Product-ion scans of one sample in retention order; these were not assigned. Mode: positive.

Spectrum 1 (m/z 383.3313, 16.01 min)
# > 30 %
383.3333
# 10–30 %
322.9864, 339.0086
# ≤ 10 %
218.9430, 262.9093, 301.2116, 323.0007

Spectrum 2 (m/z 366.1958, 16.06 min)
# > 30 %
88.1141, 279.0946

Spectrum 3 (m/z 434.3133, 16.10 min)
# > 30 %
88.1117, 296.9136, 356.9289, 356.9491, 373.9664, 434.3162
# 10–30 %
82.9467, 100.1154, 286.8945, 320.9066, 346.0541, 351.2115, 351.9962, 374.0231
# ≤ 10 %
198.9634, 255.8968

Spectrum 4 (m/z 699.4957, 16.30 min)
# > 30 %
699.4947
# 10–30 %
579.5310, 601.5162
# ≤ 10 %
309.1346

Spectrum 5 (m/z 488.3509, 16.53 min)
# > 30 %
471.3316

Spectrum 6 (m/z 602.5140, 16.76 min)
# > 30 %
602.5087
# 10–30 %
88.1126, 212.1188

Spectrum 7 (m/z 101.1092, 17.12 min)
# > 30 %
101.1096
# 10–30 %
56.0620, 59.0633, 84.0904
# ≤ 10 %
55.0560, 60.0828, 83.0842

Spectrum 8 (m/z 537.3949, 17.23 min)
# > 30 %
537.3942
# ≤ 10 %
281.0468, 282.0498, 520.1411

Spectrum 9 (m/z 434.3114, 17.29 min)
# > 30 %
356.9204, 356.9409, 373.9665, 434.3146
# 10–30 %
254.9002, 296.9227
# ≤ 10 %
88.1162

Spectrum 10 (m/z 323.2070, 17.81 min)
# > 30 %
262.9824, 304.8985, 323.2032
# 10–30 %
104.9953, 240.9081
# ≤ 10 %
98.9755, 158.9048, 164.9156, 164.9235, 219.0559, 240.1548, 240.1702, 262.8785

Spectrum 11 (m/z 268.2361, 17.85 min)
# > 30 %
143.1551, 251.1863, 268.2357
# 10–30 %
209.1749
# ≤ 10 %
152.1045

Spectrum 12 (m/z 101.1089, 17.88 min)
# > 30 %
101.1095
# 10–30 %
55.0558, 56.0611, 59.0631, 84.0882
# ≤ 10 %
54.0450, 83.0873

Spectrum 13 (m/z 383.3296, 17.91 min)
# > 30 %
130.9324, 172.9797, 262.8792, 322.9942, 339.0228, 383.3296
# 10–30 %
158.8985, 158.9605, 174.9242, 190.9912, 198.9449, 200.9696, 201.0093, 216.9741, 218.9453, 261.0099, 283.9579, 322.9192, 322.9496, 323.0415
# ≤ 10 %
112.9191, 154.9269, 174.9333, 198.9668, 202.9644, 202.9735, 218.9620, 219.0215

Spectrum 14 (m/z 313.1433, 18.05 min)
# > 30 %
313.1404
# 10–30 %
91.0543, 149.0212, 205.0910
# ≤ 10 %
250.8300

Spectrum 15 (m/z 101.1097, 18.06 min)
# > 30 %
59.0622, 101.1118
# 10–30 %
56.0624, 84.0903
# ≤ 10 %
55.0588

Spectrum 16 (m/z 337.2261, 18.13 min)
# > 30 %
216.9489
# 10–30 %
214.9503, 256.9639, 277.0175
# ≤ 10 %
98.9702, 154.9326, 174.9393, 216.9737, 292.9858

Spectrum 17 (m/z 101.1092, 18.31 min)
# > 30 %
101.1096
# 10–30 %
55.0566, 56.0577, 59.0630, 84.0901
# ≤ 10 %
55.0618

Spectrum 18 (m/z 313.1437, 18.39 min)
# > 30 %
91.0565, 149.0228, 205.0865, 313.1473
# 10–30 %
234.8489, 294.8694
# ≤ 10 %
91.0663

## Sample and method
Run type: pooled QC
Method: positive mode
Data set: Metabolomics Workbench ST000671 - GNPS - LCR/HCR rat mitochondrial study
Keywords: Metabolomics Workbench, ST000671, MS analysis
Repository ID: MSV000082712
